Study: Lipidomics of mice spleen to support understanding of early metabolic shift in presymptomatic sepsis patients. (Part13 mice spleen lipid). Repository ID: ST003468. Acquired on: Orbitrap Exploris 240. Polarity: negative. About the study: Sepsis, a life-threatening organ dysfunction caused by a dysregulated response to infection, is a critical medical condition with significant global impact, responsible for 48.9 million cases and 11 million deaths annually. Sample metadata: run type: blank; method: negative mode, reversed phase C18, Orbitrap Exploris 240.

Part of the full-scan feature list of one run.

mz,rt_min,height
346.018,20.54,2.5e4
622.878,20.56,4.2e4
410.162,20.56,4.0e4
281.950,20.56,3.9e4
490.824,20.56,3.8e4
383.865,20.56,3.4e4
535.289,20.56,2.9e4
221.903,20.56,2.5e4
847.813,20.57,4.1e4
528.852,20.57,3.5e4
705.821,20.57,2.6e4
460.865,20.57,2.5e4
506.861,20.57,2.3e4
560.808,20.58,4.0e4
857.778,20.58,3.2e4
846.735,20.58,2.8e4
295.955,20.58,2.8e4
318.952,20.58,2.6e4
495.850,20.59,3.5e4
574.848,20.59,3.2e4
524.866,20.59,3.0e4
825.824,20.60,4.6e4
774.798,20.60,4.4e4
489.214,20.60,3.5e4
236.930,20.60,2.8e4
416.847,20.60,2.4e4
727.812,20.61,3.5e4
322.893,20.61,3.3e4
475.858,20.61,3.1e4
292.987,20.61,2.4e4
316.936,20.61,2.2e4
381.868,20.62,3.5e4
569.845,20.62,3.1e4
478.390,20.62,3.0e4
770.866,20.62,2.9e4
546.932,20.62,2.6e4
232.932,20.62,2.6e4
815.793,20.63,4.1e4
456.878,20.63,3.6e4
341.109,20.63,2.5e4
